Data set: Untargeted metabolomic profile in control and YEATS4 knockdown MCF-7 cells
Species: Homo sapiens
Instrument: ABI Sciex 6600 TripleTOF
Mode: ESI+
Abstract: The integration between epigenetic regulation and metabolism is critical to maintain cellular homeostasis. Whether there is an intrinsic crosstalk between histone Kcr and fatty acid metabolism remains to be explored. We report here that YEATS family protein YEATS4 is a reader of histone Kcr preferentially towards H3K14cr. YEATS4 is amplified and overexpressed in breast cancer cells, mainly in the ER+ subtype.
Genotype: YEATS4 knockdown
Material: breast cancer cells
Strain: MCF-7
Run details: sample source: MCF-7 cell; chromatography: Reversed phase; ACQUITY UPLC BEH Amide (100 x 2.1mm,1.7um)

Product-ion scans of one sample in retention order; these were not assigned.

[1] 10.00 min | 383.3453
m/z,Height [%]
49.942,39.6
99.093,39.6
122.967,39.6
156.082,39.6
157.094,20.8
163.080,39.6
195.066,20.8
195.978,20.8
197.022,20.8
198.071,20.8
200.185,39.6
200.973,20.8
201.145,20.8
204.087,20.8
205.105,20.8
205.892,20.8
231.830,39.6
308.732,39.6
342.734,39.6
347.755,39.6
366.880,39.6
383.344,100.0

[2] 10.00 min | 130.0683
m/z,Height [%]
41.040,46.0
42.035,9.2
43.020,18.4
44.048,18.4
46.029,18.4
50.079,9.2
53.938,9.2
56.049,46.0
56.903,9.2
57.074,18.4
59.060,9.2
61.081,9.2
67.052,9.2
69.068,9.2
70.068,61.2
71.047,9.2
77.041,27.6
82.880,9.2
84.047,53.3
85.066,9.2
103.056,46.0
130.072,100.0

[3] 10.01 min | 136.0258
m/z,Height [%]
65.039,5.9
67.030,6.3
77.041,7.6
82.041,2.6
91.057,15.1
92.026,24.8
93.063,2.6
94.043,12.1
109.012,27.0
119.039,100.0

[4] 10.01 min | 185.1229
m/z,Height [%]
42.035,25.0
42.928,25.0
51.040,25.0
51.965,25.0
54.033,25.0
55.054,50.0
57.054,25.0
58.054,25.0
59.062,50.0
60.966,25.0
67.057,25.0
72.079,75.0
79.054,50.0
81.074,50.0
83.980,25.0
85.065,25.0
86.992,25.0
87.100,50.0
97.070,50.0
112.045,50.0
119.039,100.0
170.166,50.0

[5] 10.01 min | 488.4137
m/z,Height [%]
103.076,66.7
132.986,33.3
136.065,33.3
139.179,33.3
144.026,33.3
149.993,33.3
151.072,33.3
153.133,33.3
156.147,33.3
164.127,33.3
168.011,33.3
170.188,33.3
177.146,33.3
197.840,66.7
224.787,33.3
227.884,33.3
228.744,66.7
327.275,100.0
333.154,66.7
374.777,66.7
390.862,66.7
410.747,66.7

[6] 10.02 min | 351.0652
m/z,Height [%]
41.979,29.2
54.004,29.2
60.044,29.2
80.877,29.2
95.087,29.2
99.854,43.8
101.073,43.8
132.098,29.2
135.155,29.2
140.906,29.2
147.084,29.2
185.211,29.2
187.111,29.2
207.879,29.2
213.902,29.2
222.167,29.2
229.110,29.2
230.986,29.2
248.945,29.2
252.995,29.2
309.152,72.9
333.182,100.0

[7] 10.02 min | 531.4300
m/z,Height [%]
47.022,3.6
55.055,3.6
57.072,5.4
58.997,3.6
69.070,5.4
71.086,20.7
73.030,19.6
77.007,5.4
83.087,5.4
85.104,12.7
88.982,3.6
97.106,7.2
99.117,7.2
105.004,100.0
111.119,9.0
113.139,7.2
123.012,11.6
169.199,5.4
273.199,5.4
291.220,5.4
345.228,12.1
531.430,7.2

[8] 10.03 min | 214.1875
m/z,Height [%]
41.040,9.7
43.021,9.7
45.032,9.7
52.079,9.7
55.055,25.0
57.071,15.3
67.055,62.5
69.074,19.4
79.057,15.3
81.073,94.4
83.091,15.3
84.045,19.4
86.063,15.3
91.057,15.3
95.089,100.0
105.072,15.3
105.958,15.3
109.109,15.3
133.104,15.3
133.967,19.4
138.023,15.3
196.080,25.0

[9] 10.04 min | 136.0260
m/z,Height [%]
65.040,15.1
67.031,10.3
77.042,10.5
82.040,2.1
91.058,10.3
92.026,17.7
93.065,2.1
94.041,12.4
109.012,46.1
119.037,100.0
136.026,59.1

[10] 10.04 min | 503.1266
m/z,Height [%]
89.063,66.7
105.076,66.7
119.042,66.7
119.938,66.7
132.937,66.7
155.032,66.7
212.072,66.7
223.871,66.7
241.981,66.7
262.824,66.7
281.060,66.7
299.069,66.7
301.988,66.7
307.742,66.7
357.950,66.7
364.867,66.7
366.380,66.7
367.171,66.7
376.900,66.7
381.975,66.7
404.166,66.7
448.829,100.0

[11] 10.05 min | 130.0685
m/z,Height [%]
41.040,28.4
42.035,4.8
43.019,3.1
44.013,3.1
55.056,3.1
56.049,13.2
57.070,12.1
58.027,3.1
67.057,3.1
68.026,1.6
68.966,1.6
69.086,1.6
70.070,6.2
70.978,1.6
72.038,1.6
77.040,9.8
80.979,1.6
84.045,14.6
103.058,44.8
105.049,3.1
128.059,3.1
130.067,100.0

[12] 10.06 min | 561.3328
m/z,Height [%]
55.919,34.4
130.067,34.4
132.106,34.4
175.167,34.4
181.060,34.4
198.921,34.4
213.091,34.4
228.228,34.4
252.220,18.0
252.986,18.0
254.827,18.0
255.768,18.0
256.290,18.0
258.784,18.0
258.917,18.0
261.152,18.0
263.049,18.0
309.070,34.4
432.516,34.4
489.296,34.4
517.287,68.8
534.318,100.0

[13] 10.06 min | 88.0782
m/z,Height [%]
41.040,2.7
42.034,21.0
43.019,100.0
44.052,2.7
45.035,2.7
46.066,29.0
56.051,4.6
58.027,2.7
60.042,4.6
70.065,2.7

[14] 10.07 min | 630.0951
m/z,Height [%]
114.849,12.5
174.905,6.5
180.138,6.5
197.009,6.5
197.226,6.5
208.094,6.5
212.271,6.5
213.801,6.5
215.253,6.5
215.886,6.5
249.059,12.5
274.269,6.5
279.830,6.5
285.128,6.5
296.969,12.5
329.027,12.5
361.266,12.5
392.829,12.5
427.009,100.0
580.481,12.5
595.478,12.5
611.872,12.5

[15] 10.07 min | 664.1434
m/z,Height [%]
119.091,7.8
133.087,7.8
136.065,60.5
232.096,11.8
244.942,7.8
308.105,7.8
328.247,7.8
348.122,7.8
350.197,7.8
355.821,7.8
404.924,7.8
428.052,100.0
439.220,7.8
444.105,7.8
460.438,7.8
496.303,15.5
524.073,53.1
542.084,25.8
551.350,15.5
552.354,30.2
607.414,15.5
608.418,71.6

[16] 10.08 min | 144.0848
m/z,Height [%]
41.043,10.1
41.983,10.1
43.018,15.2
46.956,5.1
55.055,10.1
56.052,10.1
57.037,10.1
58.067,10.1
70.069,10.1
81.054,10.1
87.070,10.1
96.078,5.1
97.032,5.1
97.940,5.1
103.058,15.2
108.915,10.1
113.031,10.1
115.057,20.3
117.072,15.2
127.122,10.1
128.052,10.1
144.085,100.0

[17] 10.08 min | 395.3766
m/z,Height [%]
57.003,40.0
63.984,40.0
65.993,40.0
78.985,40.0
83.922,40.0
89.059,40.0
109.070,40.0
119.088,40.0
123.128,40.0
123.929,40.0
169.216,40.0
173.053,40.0
176.146,40.0
206.805,40.0
210.838,40.0
236.216,40.0
238.006,40.0
243.907,40.0
253.237,40.0
256.724,40.0
377.364,100.0
395.371,60.0

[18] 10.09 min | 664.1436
m/z,Height [%]
97.030,9.7
136.065,40.3
147.933,6.5
166.130,6.5
170.941,6.5
219.783,6.5
232.094,38.0
264.168,6.5
274.959,6.5
286.962,6.5
348.088,9.7
387.165,9.7
428.050,100.0
444.105,9.7
495.292,13.0
496.293,13.0
524.079,73.1
542.087,50.0
551.350,29.2
552.354,31.0
607.427,16.2
608.418,82.9

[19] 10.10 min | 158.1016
m/z,Height [%]
41.042,18.1
42.052,18.1
43.045,18.1
44.003,18.1
45.046,18.1
46.031,36.2
48.962,18.1
49.911,18.1
53.034,18.1
53.996,18.1
56.054,18.1
57.072,54.3
58.065,18.1
64.928,18.1
66.916,18.1
69.070,36.2
70.070,18.1
72.084,36.2
102.096,36.2
113.067,36.2
143.076,72.4
158.099,100.0

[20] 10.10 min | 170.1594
m/z,Height [%]
44.049,11.4
57.069,11.4
58.068,11.4
65.039,17.1
68.055,11.4
80.048,11.4
83.064,11.4
84.070,5.7
91.089,5.7
92.053,28.5
92.894,5.7
93.062,100.0
95.054,5.7
96.074,11.4
97.071,17.1
97.865,5.7
98.925,5.7
124.088,51.5
125.017,11.4
128.065,11.4
152.065,11.4
153.067,11.4

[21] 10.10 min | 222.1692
m/z,Height [%]
43.021,16.4
50.940,8.2
60.050,8.2
62.911,8.2
78.984,16.4
87.045,100.0
88.045,8.2
89.919,8.2
93.056,16.4
95.000,8.2
96.927,8.2
98.981,8.2
107.053,8.2
109.024,8.2
110.105,8.2
111.934,8.2
121.858,16.4
137.103,16.4
179.113,16.4
190.105,16.4
203.850,16.4
207.144,56.2

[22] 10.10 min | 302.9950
m/z,Height [%]
77.034,66.7
111.001,66.7
123.110,33.3
124.874,33.3
126.929,66.7
130.891,33.3
135.124,33.3
136.163,33.3
137.044,33.3
142.039,33.3
143.966,66.7
145.036,33.3
146.028,33.3
149.003,33.3
154.990,33.3
156.072,33.3
158.833,33.3
159.048,33.3
176.116,66.7
241.002,66.7
242.933,100.0
251.083,66.7

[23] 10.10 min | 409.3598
m/z,Height [%]
59.001,100.0
71.085,100.0
167.196,100.0
209.213,100.0
239.909,50.0
248.892,50.0
249.125,50.0
250.182,50.0
251.261,50.0
251.896,50.0
252.026,50.0
253.198,50.0
254.212,50.0
254.811,50.0
255.725,50.0
255.862,50.0
256.202,50.0
258.820,50.0
260.321,50.0
305.223,100.0
318.329,100.0
358.407,100.0

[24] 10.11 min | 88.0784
m/z,Height [%]
42.034,17.0
43.019,100.0
44.049,4.2
45.035,2.2
46.065,17.5
56.051,7.6
58.031,5.2
60.045,9.8
70.066,2.7
88.081,2.2

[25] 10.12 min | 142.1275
m/z,Height [%]
42.038,16.8
43.022,3.4
44.050,100.0
44.923,3.4
45.042,3.4
53.039,6.7
55.056,10.1
56.050,10.1
57.088,6.7
58.068,10.1
69.050,10.1
70.068,6.7
72.082,6.7
79.934,6.7
80.053,6.7
83.027,13.5
96.082,6.7
100.089,10.1
109.119,6.7
111.069,6.7
123.135,6.7
133.154,6.7

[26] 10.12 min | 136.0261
m/z,Height [%]
65.039,22.2
67.030,6.8
68.982,2.6
77.038,10.7
82.044,2.6
91.055,13.3
92.028,11.9
93.060,4.7
94.040,6.9
106.067,3.4
108.004,3.4
109.014,50.3
119.037,86.1
136.024,100.0

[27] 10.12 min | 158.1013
m/z,Height [%]
41.040,15.4
42.035,5.1
43.019,15.4
44.904,5.1
46.029,31.2
57.073,25.7
60.049,10.3
69.070,10.3
84.083,15.4
90.104,5.1
91.057,10.3
92.033,10.3
94.065,5.1
95.052,10.3
96.068,5.1
98.073,5.1
102.098,10.3
113.067,10.3
115.058,10.3
130.073,10.3
143.083,20.6
158.097,100.0

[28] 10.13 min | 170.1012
m/z,Height [%]
42.034,4.6
43.020,4.6
44.050,4.6
55.054,6.9
56.050,4.6
57.072,4.6
65.041,6.9
73.971,4.6
82.871,4.6
83.063,9.2
92.050,29.1
93.059,100.0
96.070,6.9
97.031,4.6
98.050,4.6
106.031,4.6
109.061,4.6
109.883,4.6
115.055,4.6
124.088,11.5
155.092,6.9
170.102,18.2

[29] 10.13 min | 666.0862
m/z,Height [%]
62.983,27.7
117.153,27.7
136.070,41.6
163.963,27.7
188.876,27.7
226.909,27.7
346.242,13.9
346.652,13.9
347.962,13.9
349.040,13.9
349.710,13.9
350.031,13.9
354.957,13.9
428.061,27.7
438.227,27.7
543.081,27.7
580.802,27.7
610.440,27.7
625.487,27.7
652.847,77.2
653.835,55.5
666.088,100.0

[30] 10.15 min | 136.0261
m/z,Height [%]
53.040,2.1
55.029,2.1
65.041,13.0
67.030,6.4
68.980,2.7
77.042,15.2
82.041,2.1
91.057,12.2
92.026,23.5
93.058,2.9
94.045,9.4
109.014,54.3
118.069,2.1
119.039,100.0
120.084,2.7
136.026,89.4

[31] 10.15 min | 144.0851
m/z,Height [%]
42.035,3.9
43.018,9.8
44.051,3.9
55.017,3.9
56.048,5.9
57.032,3.9
69.916,3.9
70.071,5.9
77.042,3.9
84.044,3.9
84.882,3.9
86.102,3.9
91.058,5.9
98.062,3.9
102.047,3.9
103.058,7.8
113.028,5.9
115.057,12.3
117.069,5.9
128.055,5.9
142.062,5.9
144.086,100.0

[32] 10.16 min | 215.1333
m/z,Height [%]
43.021,50.0
45.913,50.0
59.991,50.0
67.059,75.0
69.067,50.0
74.099,50.0
78.047,50.0
79.055,100.0
80.052,50.0
81.075,50.0
83.050,50.0
87.058,50.0
118.034,50.0
128.106,25.0
128.965,25.0
129.929,25.0
130.957,25.0
131.084,25.0
139.077,50.0
185.839,50.0
187.136,50.0
200.142,50.0

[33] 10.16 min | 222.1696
m/z,Height [%]
41.040,5.2
43.021,7.8
47.052,5.2
55.054,5.2
57.034,10.4
77.971,5.2
79.058,5.2
81.071,5.2
87.047,100.0
90.046,5.2
96.870,5.2
98.976,5.2
101.062,5.2
118.072,5.2
121.056,5.2
128.165,5.2
136.062,5.2
144.039,5.2
149.025,7.8
179.109,26.1
207.147,61.2
222.171,10.4

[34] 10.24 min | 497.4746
m/z,Height [%]
81.073,63.6
89.911,63.6
96.111,63.6
99.124,63.6
102.868,63.6
113.134,63.6
114.055,63.6
119.933,63.6
129.064,63.6
138.099,63.6
147.158,63.6
161.007,100.0
165.947,63.6
214.122,63.6
216.835,63.6
223.144,63.6
223.751,63.6
224.126,63.6
226.093,63.6
229.874,63.6
255.986,63.6
256.942,63.6

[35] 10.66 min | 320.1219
m/z,Height [%]
57.072,57.9
69.071,100.0
97.046,57.9
108.077,36.8
109.097,36.8
112.032,36.8
115.947,36.8
126.082,36.8
127.002,36.8
129.018,36.8
132.088,36.8
133.106,36.8
136.072,36.8
145.824,36.8
148.098,36.8
152.062,36.8
152.985,36.8
157.057,36.8
158.055,36.8
158.949,36.8
184.919,57.9
199.129,73.7

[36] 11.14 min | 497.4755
m/z,Height [%]
57.070,100.0
101.062,61.1
111.050,38.9
113.083,38.9
116.134,38.9
129.059,38.9
130.910,38.9
133.088,61.1
136.073,61.1
136.822,38.9
157.185,38.9
161.137,38.9
184.077,38.9
185.127,61.1
188.776,38.9
206.760,38.9
218.762,38.9
224.244,38.9
247.106,38.9
250.740,38.9
255.220,38.9
388.984,61.1

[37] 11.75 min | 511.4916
m/z,Height [%]
71.087,61.1
85.100,77.8
89.104,38.9
91.879,38.9
99.121,77.8
99.951,38.9
109.109,38.9
111.045,38.9
113.139,38.9
119.031,38.9
123.131,38.9
129.058,100.0
133.835,38.9
136.172,38.9
137.026,38.9
151.152,38.9
167.937,38.9
180.933,38.9
223.142,38.9
231.178,38.9
253.167,38.9
262.118,38.9
